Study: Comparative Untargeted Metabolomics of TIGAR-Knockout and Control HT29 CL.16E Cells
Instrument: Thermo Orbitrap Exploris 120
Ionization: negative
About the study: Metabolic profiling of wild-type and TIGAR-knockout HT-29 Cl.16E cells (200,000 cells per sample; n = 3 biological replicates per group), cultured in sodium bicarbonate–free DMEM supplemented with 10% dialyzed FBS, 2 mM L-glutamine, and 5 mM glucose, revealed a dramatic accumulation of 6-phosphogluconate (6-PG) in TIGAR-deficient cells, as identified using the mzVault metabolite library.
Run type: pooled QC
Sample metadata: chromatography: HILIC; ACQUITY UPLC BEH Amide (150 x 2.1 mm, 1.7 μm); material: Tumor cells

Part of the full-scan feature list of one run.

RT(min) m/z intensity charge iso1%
3.70 349.0568 2.0e6 1 14
3.71 261.0287 5.0e6 1 6
3.71 279.0604 3.9e6 1 15
3.71 227.9607 1.3e6 - -
3.71 306.0833 1.2e6 - -
3.71 313.0235 1.2e6 - -
3.71 194.9969 8.2e5 - -
3.71 176.9861 7.4e5 1 18
3.71 321.0638 1.6e6 - -
3.71 168.9814 9.4e5 - -
3.72 301.0568 4.7e6 1 11
3.72 288.1203 2.7e6 1 10
3.72 332.0924 1.7e6 1 19
3.74 304.0724 8.8e5 - -
3.74 289.0614 9.6e6 1 10
3.74 214.0293 3.1e6 1 8
3.74 162.0423 1.7e6 1 6
3.74 325.0380 1.2e6 1 9
3.74 355.1619 1.1e6 1 16
3.74 256.0399 9.0e5 - -
3.75 224.0678 2.3e7 1 9
3.75 290.0454 3.4e6 1 9
3.75 180.0780 2.7e6 1 10
3.75 154.9657 2.1e6 - -
3.75 306.0403 3.9e7 1 10
3.75 272.0350 8.2e5 - -
3.76 225.0518 1.2e7 1 10
3.76 328.0230 9.4e5 1 11
3.76 203.0674 2.4e6 1 9
3.76 295.0243 2.1e6 1 10
3.76 287.0525 2.0e6 1 11
3.78 193.9862 1.2e6 - -
3.78 334.0351 7.6e5 - -
3.79 259.0130 4.1e6 1 7
3.80 157.0368 1.1e6 - -
3.81 185.0568 1.2e6 1 7
3.83 171.0664 2.1e6 1 9
3.85 307.0243 6.1e6 1 9
3.85 218.1035 3.3e6 1 9
3.85 152.9959 8.3e5 - -
3.86 352.0450 3.4e6 1 12
3.87 184.9612 5.9e6 1 4
3.88 187.0976 9.8e5 1 10
3.89 215.0674 1.3e6 1 8
3.93 218.1034 1.4e6 1 12
3.96 228.0279 9.5e5 - -
3.98 239.0595 7.2e5 - -
3.99 227.0674 4.0e6 - -
3.99 292.0610 8.8e5 1 9
4.00 182.9642 1.6e7 1 4
4.01 307.0500 1.0e6 - -
4.01 164.0717 6.9e6 1 11
4.01 211.0013 2.3e6 1 5
4.02 298.0701 4.1e6 1 11
4.02 309.0398 3.6e6 1 10
4.02 262.0933 2.2e6 1 12
4.02 259.0395 1.8e6 - -
4.02 305.0450 7.5e7 1 11
4.02 253.0467 1.3e7 1 10
4.02 287.0344 3.6e6 - -
4.03 241.0119 6.8e5 1 10
4.04 256.0940 5.0e6 1 12
4.05 244.0827 2.4e6 1 13
4.05 381.1080 1.3e6 1 12
4.06 154.0510 7.2e5 1 10
4.06 387.1074 9.8e6 1 13
4.06 249.0221 5.4e6 1 3
4.08 271.0042 3.1e6 1 4
4.10 212.0677 1.0e6 1 9
4.13 325.0890 1.3e6 1 12
4.14 213.0171 2.1e6 1 6
4.17 245.0432 1.7e7 1 7
4.18 304.0610 1.6e7 1 12
4.18 290.0453 1.1e6 1 10
4.18 320.0559 2.1e7 1 11
4.18 358.0920 6.1e6 1 13
4.18 233.0780 6.0e6 1 8
4.18 269.0547 4.2e6 1 9
4.18 302.0454 1.8e6 1 11
4.18 303.0295 1.5e6 1 12
4.18 321.0401 1.3e6 1 4
4.18 252.0627 1.1e6 1 11
4.18 286.0504 9.5e5 - -
4.18 226.0834 6.9e5 1 9
4.19 376.0814 1.0e6 1 15
4.20 271.0042 1.6e6 1 6
4.20 194.9969 8.9e5 1 5
4.22 332.9920 7.4e5 1 10
4.26 161.0456 1.8e6 1 7
4.29 200.1293 8.6e5 1 11
4.32 252.0627 2.7e6 1 10
4.33 289.0680 9.4e5 - -
4.33 213.0171 6.8e5 1 6
4.34 173.0027 2.0e6 1 5
4.34 290.0883 1.4e6 1 13
4.36 222.0984 2.0e6 1 9
4.37 258.0750 2.5e6 1 8
4.37 256.0595 9.7e5 1 9
4.37 257.0435 9.6e5 1 11
4.37 286.0603 3.5e6 1 9
4.37 166.0181 1.3e6 1 6
4.38 193.0355 1.7e6 1 7
4.39 194.9060 1.2e6 - -
4.43 168.9814 1.2e6 1 3
4.43 336.0333 7.3e5 1 13
4.43 215.0330 3.8e6 1 7
4.43 179.0563 2.1e6 1 8
4.43 218.0672 1.9e6 1 9
4.45 200.0565 1.5e6 1 10
4.47 302.0454 8.6e6 1 11
4.47 284.0349 9.4e5 1 9
4.53 318.0403 7.4e5 - -
4.54 336.0509 6.0e6 1 12
4.54 318.0767 1.4e6 1 11
4.55 188.0565 4.5e6 1 8
4.55 170.0459 8.8e5 1 8
4.58 378.1513 7.4e5 1 15
4.58 195.0511 3.5e6 1 6
4.60 308.0988 6.1e6 1 14
4.63 324.0510 1.7e6 1 11
4.64 304.0611 8.6e6 1 11
4.64 194.9060 1.5e6 - -
4.64 286.0505 1.2e6 1 17
4.64 256.0400 8.9e5 1 12
4.64 240.0628 7.1e5 1 10
4.66 174.0409 4.2e7 1 7
4.66 156.0304 2.2e6 1 7
4.67 257.0781 2.1e6 1 11
4.69 231.0624 1.1e6 1 9
4.70 258.0734 1.1e6 1 10
4.71 154.9475 1.8e6 - -
4.71 261.0730 8.2e5 1 11
4.71 196.9944 7.5e5 - -
4.72 181.0719 4.1e6 1 6
4.72 326.0402 9.5e5 1 8
4.74 243.0624 2.3e6 1 10
4.75 172.9580 1.4e6 - -
4.77 302.0454 7.3e6 1 11
4.77 348.0866 1.5e6 1 13
4.78 224.0678 1.1e6 1 12
4.80 335.0669 1.1e6 1 10
4.81 172.0252 1.1e6 1 7
4.84 254.9913 3.7e6 1 6
4.85 321.0636 2.6e6 1 12
4.86 193.0354 1.2e6 1 7
4.87 215.0329 2.1e6 1 6
4.87 179.0562 1.2e6 1 7
4.88 331.0720 2.6e6 1 12
4.88 367.1048 1.1e6 1 13
4.89 267.0723 4.9e6 1 10
4.89 242.0797 1.3e6 1 8
4.91 320.0924 9.0e5 - -
4.92 386.0329 2.0e6 1 11
4.92 353.0595 9.3e5 1 11
4.94 378.0972 6.0e6 1 15
4.95 353.0292 1.1e6 1 13
4.96 243.0623 7.0e5 1 9
4.97 308.0559 1.2e6 1 10
4.97 225.0518 9.8e5 1 11
4.98 172.9580 1.3e6 - -
4.98 194.9059 1.1e6 - -
4.98 154.9475 1.7e6 - -
5.01 253.0930 1.3e6 1 9
5.02 173.0092 5.7e6 1 8
5.04 175.0361 3.2e6 1 6
5.05 352.0450 1.2e6 - -
5.05 287.0523 1.2e6 1 11
5.05 337.0628 9.1e5 - -
5.07 315.0810 5.6e6 1 11
5.07 168.0278 2.6e6 1 6
5.07 328.0586 8.2e5 1 12
5.08 306.0766 2.1e7 1 11
5.08 219.0623 9.6e5 1 7
5.10 281.0582 2.6e6 2 22
5.10 272.0889 2.3e6 1 12
5.10 224.0677 2.3e6 1 11
5.10 256.0398 7.5e5 1 9
5.10 338.0490 7.7e5 1 12
5.11 336.0509 1.7e6 - -
5.11 182.0225 8.1e5 1 5
5.11 376.1008 9.9e5 1 16
5.12 337.0349 1.8e7 1 11
5.12 241.0119 1.4e6 1 8
5.12 194.9059 1.3e6 - -
5.12 319.0246 1.3e6 1 10
5.12 253.0467 1.2e6 1 11
5.12 254.9912 2.8e6 1 7
5.12 273.0382 1.2e6 1 8
5.12 306.0401 8.3e5 - -
5.12 291.0294 7.9e5 1 9
5.13 353.0290 1.7e6 1 11
5.15 302.5336 1.5e7 2 20
5.16 325.0348 1.3e7 1 10
5.16 282.0385 1.2e6 1 9
5.16 323.0289 1.1e6 1 10
5.19 194.9059 1.7e6 - -
5.20 154.9474 8.5e5 - -
5.22 304.0610 7.8e6 1 10
5.22 346.0552 1.5e6 1 9
5.22 224.0677 8.8e5 1 11
